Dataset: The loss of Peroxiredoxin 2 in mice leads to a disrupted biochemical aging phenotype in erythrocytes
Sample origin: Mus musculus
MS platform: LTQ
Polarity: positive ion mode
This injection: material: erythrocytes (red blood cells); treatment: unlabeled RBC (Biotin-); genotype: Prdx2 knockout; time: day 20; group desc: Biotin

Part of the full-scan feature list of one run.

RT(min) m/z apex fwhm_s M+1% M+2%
5.43 548.3 1.6e5 2 47 -
5.43 470.2 4.6e5 2 41 -
5.43 544.3 3.9e5 2 28 -
5.43 475.3 1.7e5 2 - -
5.43 566.3 1.2e5 2 - -
5.43 444.1 1.1e5 3 - -
5.44 502.1 2.4e6 2 28 -
5.44 524.3 3.8e5 2 - -
5.44 456.1 1.2e5 2 - -
5.44 450.2 1.1e5 2 - -
5.45 520.3 6.6e5 2 34 -
5.45 542.3 2.2e5 2 - -
5.45 318.1 2.1e5 3 - -
5.45 426.0 3.7e5 3 - -
5.45 478.1 2.2e5 3 34 23
5.45 722.4 1.7e5 2 66 -
5.45 766.4 1.4e5 2 48 -
5.45 810.3 1.0e5 4 - -
5.46 634.4 3.1e5 2 - -
5.46 811.0 3.0e5 3 - -
5.46 678.4 2.2e5 2 - -
5.46 804.8 1.5e5 2 - -
5.46 639.4 1.5e5 2 28 19
5.46 827.5 1.2e5 2 - -
5.46 683.5 1.1e5 2 - -
5.47 414.1 9.4e5 3 31 8
5.47 458.2 9.2e5 2 23 -
5.47 419.3 5.2e5 3 - -
5.47 528.1 4.2e5 1 28 -
5.47 546.3 4.0e5 2 47 -
5.47 590.3 3.9e5 2 42 9
5.47 551.4 2.2e5 1 50 22
5.47 530.2 1.7e5 1 - -
5.47 382.3 1.6e5 2 - -
5.47 431.3 1.3e5 7 - -
5.47 595.5 1.2e5 2 53 -
5.47 463.4 5.4e5 2 27 -
5.47 507.4 3.4e5 2 30 22
5.47 323.5 2.8e5 3 - -
5.47 375.3 1.4e5 2 - -
